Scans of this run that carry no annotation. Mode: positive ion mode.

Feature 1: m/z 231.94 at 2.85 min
peak_mz Abund
62.00 598
73.25 446
116.92 565
128.95 543
132.92 511
141.99 467
160.94 620
164.97 500
165.93 522
168.93 511
169.95 543
176.93 522
178.94 511
184.07 717
185.08 489
186.94 511
199.92 489
212.96 598
216.93 902
216.93 500
216.94 1000
217.43 674

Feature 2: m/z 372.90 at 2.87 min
peak_mz Abund
99.01 469
125.18 315
170.02 342
170.56 414
191.36 324
224.90 351
265.94 567
284.85 414
285.85 351
308.84 469
309.91 351
316.85 360
318.86 676
320.93 342
331.39 478
336.88 469
339.88 333
340.87 459
354.89 1000
356.88 324
357.88 432
370.88 342

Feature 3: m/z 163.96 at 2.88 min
peak_mz Abund
49.41 302
79.67 115
97.83 259
106.96 324
107.46 317
115.97 403
116.08 130
116.93 576
124.99 460
129.94 468
133.98 1000
134.02 79
134.47 115
134.95 446
136.27 94
137.03 101
138.95 295
142.98 770
145.41 331
147.03 446
152.95 317
156.97 158

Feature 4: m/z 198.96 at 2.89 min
peak_mz Abund
94.66 216
98.46 227
102.55 281
116.93 200
122.96 238
134.94 249
138.22 265
138.63 200
138.96 595
139.95 265
140.96 665
156.96 919
157.96 281
158.97 476
165.96 308
174.80 330
174.97 1000
175.98 303
176.98 470
177.98 216
192.98 308
195.00 265

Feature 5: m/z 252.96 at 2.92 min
peak_mz Abund
56.43 167
67.63 174
112.38 188
132.90 331
137.96 154
140.92 164
141.97 184
180.82 171
185.93 191
198.93 1000
200.93 311
203.90 157
208.43 177
214.44 222
216.94 396
217.94 174
218.93 314
234.95 887
235.94 157
236.87 167
237.93 184
239.94 191

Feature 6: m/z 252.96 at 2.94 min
peak_mz Abund
92.25 145
112.80 148
116.93 145
139.71 179
141.91 148
147.07 185
168.98 185
170.44 161
172.96 154
180.92 179
192.16 151
198.93 568
200.94 228
208.93 376
216.94 444
218.93 201
234.95 1000
236.95 302
238.92 188
252.95 265
252.95 148
253.06 145

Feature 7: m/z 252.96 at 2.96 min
peak_mz Abund
70.06 114
85.80 106
111.37 116
116.14 121
118.94 114
139.55 136
165.91 121
166.90 106
168.93 134
174.99 146
180.92 111
194.81 109
198.92 255
203.89 134
214.96 114
215.44 146
216.94 265
234.95 1000
235.94 119
236.95 183
238.07 109
242.87 111

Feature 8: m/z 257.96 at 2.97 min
peak_mz Abund
67.42 299
97.96 299
134.49 366
158.92 343
158.99 291
162.90 343
177.91 328
194.89 381
199.91 403
200.00 351
200.93 381
208.44 455
212.94 388
216.93 485
216.96 343
232.94 299
234.95 1000
235.95 291
236.95 702
237.93 291
240.27 284
252.95 672

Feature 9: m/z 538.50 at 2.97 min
peak_mz Abund
229.92 330
312.46 1000
312.96 479
320.91 339
321.47 479
321.92 380
333.88 339
334.33 405
352.86 355
368.98 496
369.90 446
386.49 355
395.48 380
417.83 421
424.47 339
433.94 446
442.49 339
451.48 421
451.84 339
456.82 347
485.78 347
507.51 388

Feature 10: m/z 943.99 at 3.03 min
peak_mz Abund
442.99 291
451.49 346
618.48 220
711.44 55
712.67 87
726.68 472
726.72 134
730.20 94
744.79 173
754.18 63
781.09 346
829.69 331
833.70 331
848.08 394
925.97 110
928.80 165
937.05 87
943.68 63
943.99 1000

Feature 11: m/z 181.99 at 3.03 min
peak_mz Abund
51.59 353
58.69 353
78.40 281
97.99 222
102.95 347
104.44 311
115.97 377
116.93 287
118.93 317
121.94 245
124.97 533
133.98 1000
138.95 234
138.97 270
139.45 275
142.99 383
152.95 245
156.96 335
163.55 293
163.96 270
172.96 270
175.04 281

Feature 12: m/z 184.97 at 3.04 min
peak_mz Abund
88.17 181
88.95 147
97.99 144
106.96 181
107.46 138
115.97 359
116.97 138
124.97 1000
125.47 166
125.97 144
127.04 160
133.98 623
134.02 163
134.48 193
142.98 267
143.99 172
146.45 163
156.97 236
158.97 150
163.96 153
170.96 150
172.96 153

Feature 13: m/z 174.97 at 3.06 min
peak_mz Abund
76.34 159
82.40 154
83.83 199
106.96 211
115.97 183
120.95 195
122.95 159
124.97 183
132.06 236
133.98 468
134.48 179
134.97 175
135.98 167
138.95 1000
142.98 211
143.48 187
144.98 256
148.12 240
155.97 203
156.96 537
172.97 211
174.97 598

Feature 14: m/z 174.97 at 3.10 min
peak_mz Abund
64.06 299
72.76 345
89.45 299
100.08 270
111.70 362
116.93 362
118.46 281
118.92 253
119.26 270
120.96 851
131.98 259
133.98 305
138.95 535
139.95 368
140.96 552
142.99 356
156.96 919
156.99 402
158.96 489
158.97 592
164.97 264
174.97 1000

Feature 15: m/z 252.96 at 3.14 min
peak_mz Abund
77.67 191
79.83 212
89.52 280
118.43 203
125.40 186
155.93 242
172.91 246
177.44 216
180.92 199
181.94 216
194.91 208
198.92 1000
200.95 191
216.94 555
216.97 318
218.95 229
219.24 195
234.95 886
235.93 220
236.96 390
242.88 250
252.96 208

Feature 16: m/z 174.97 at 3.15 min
peak_mz Abund
78.90 198
102.67 213
118.93 182
119.44 225
120.94 253
122.94 320
125.98 209
133.98 668
134.94 209
138.95 941
139.94 213
140.98 194
142.97 213
152.95 233
156.96 1000
157.96 198
158.97 344
160.11 186
160.94 213
167.03 209
172.97 198
174.97 957

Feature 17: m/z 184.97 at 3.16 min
peak_mz Abund
50.13 293
68.69 287
88.95 287
90.29 276
97.96 282
104.96 304
106.97 309
115.97 254
120.96 458
120.97 343
124.97 458
133.98 1000
134.48 260
134.94 276
134.97 497
138.96 298
142.98 508
155.47 370
155.90 276
164.47 337
166.96 254
175.97 276

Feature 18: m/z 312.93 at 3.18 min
peak_mz Abund
97.03 398
109.10 436
138.50 301
176.94 331
207.44 406
216.94 256
221.02 346
222.87 459
233.97 323
244.73 376
252.91 398
269.93 421
273.89 414
276.90 556
277.20 346
277.91 346
278.91 391
293.42 323
294.91 1000
295.92 338
296.89 571
296.95 331

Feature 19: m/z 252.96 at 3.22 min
peak_mz Abund
84.43 156
119.89 165
120.44 190
141.14 159
153.96 159
156.97 171
164.54 156
168.92 156
174.95 156
180.12 168
198.93 789
200.93 339
208.43 150
208.93 190
209.93 147
216.05 159
216.94 869
221.92 235
227.46 162
234.95 1000
235.94 235
250.99 156

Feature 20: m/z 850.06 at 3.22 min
peak_mz Abund
236.95 147
237.95 142
248.92 191
261.81 118
308.97 157
328.97 172
431.95 294
451.97 235
480.01 172
543.97 132
550.75 201
551.85 177
585.34 152
585.77 167
637.83 191
655.97 152
675.97 196
682.67 113
694.01 157
738.66 123
807.99 1000
809.02 250

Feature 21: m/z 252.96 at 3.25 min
peak_mz Abund
57.28 188
74.56 138
99.54 225
133.88 157
145.92 138
163.97 194
167.91 231
173.97 141
198.93 317
208.92 169
213.93 163
216.94 246
217.06 157
223.05 160
234.95 1000
234.99 163
235.95 222
235.95 314
237.95 145
238.92 172
248.95 151
252.95 243

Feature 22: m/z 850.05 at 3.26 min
peak_mz Abund
46.32 253
73.13 140
81.20 204
149.79 188
166.03 285
486.95 140
523.97 172
535.30 118
537.92 274
563.96 140
590.77 124
616.87 301
626.73 220
635.98 134
675.99 231
676.97 220
694.00 140
752.70 172
767.66 102
808.00 1000
808.27 108
808.98 360

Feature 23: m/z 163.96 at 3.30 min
peak_mz Abund
87.48 490
97.96 458
100.94 365
106.96 521
107.46 1000
115.97 531
116.07 198
116.93 281
121.08 427
124.97 490
125.47 406
125.99 458
133.98 458
134.94 458
136.95 562
138.95 385
139.38 208
142.98 677
143.53 427
143.71 354
152.95 469
154.96 646

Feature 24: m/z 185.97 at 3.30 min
peak_mz Abund
88.88 406
88.96 472
89.95 377
97.95 547
109.24 434
111.01 585
120.95 538
124.98 745
125.48 443
126.97 500
127.94 500
133.98 415
134.48 1000
134.95 425
134.98 443
138.95 500
142.98 812
148.96 415
152.95 434
154.96 453
171.29 670
174.99 698

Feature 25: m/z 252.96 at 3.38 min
peak_mz Abund
48.16 164
49.75 168
66.49 164
115.96 172
168.92 157
173.93 205
180.92 202
183.92 168
191.94 187
194.91 209
197.04 183
198.93 437
199.92 198
200.91 164
212.94 213
216.94 470
217.92 179
234.95 1000
235.95 362
239.95 254
252.96 448
253.01 175

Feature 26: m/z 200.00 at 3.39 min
peak_mz Abund
77.68 364
80.03 333
86.87 409
100.95 318
106.99 364
120.95 424
138.96 977
140.90 356
140.96 348
144.01 318
156.96 614
157.95 614
158.97 538
159.00 409
161.96 311
170.95 311
174.97 545
174.99 1000
175.95 439
175.97 379
176.98 682
192.98 333

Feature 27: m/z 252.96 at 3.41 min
peak_mz Abund
45.15 152
70.28 170
97.52 131
103.03 118
134.95 129
143.99 116
147.63 129
172.56 123
172.91 134
178.94 136
180.92 350
198.29 126
198.93 465
213.42 136
216.94 396
218.94 141
221.40 129
230.93 123
232.94 134
234.95 1000
235.94 195
252.95 388

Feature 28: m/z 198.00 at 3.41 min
peak_mz Abund
49.40 188
63.53 165
75.65 169
89.99 157
97.52 157
97.99 222
115.92 180
116.93 176
120.95 207
122.94 188
125.61 192
131.98 157
135.25 169
138.95 464
140.96 157
141.04 176
156.96 437
158.97 161
169.07 192
169.95 207
172.96 180
174.97 1000

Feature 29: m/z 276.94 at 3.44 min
peak_mz Abund
112.15 213
116.93 174
134.94 196
152.92 270
160.48 235
180.92 209
186.80 222
189.94 313
193.98 248
198.90 187
198.93 461
198.96 213
199.93 274
200.88 204
200.93 170
216.94 461
218.93 196
231.93 200
234.92 248
234.96 1000
236.90 257
252.98 235

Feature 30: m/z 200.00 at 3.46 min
peak_mz Abund
46.45 190
47.07 214
63.05 217
65.80 193
96.95 186
106.99 234
120.95 469
122.95 490
127.95 214
138.95 1000
140.96 486
146.09 193
146.97 186
152.96 183
156.97 438
157.97 183
158.97 276
159.97 186
174.97 969
175.97 197
176.98 365
192.98 197

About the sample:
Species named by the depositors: Actinomyces
Acquired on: maXis
Title: ICBG Stuffs Upload
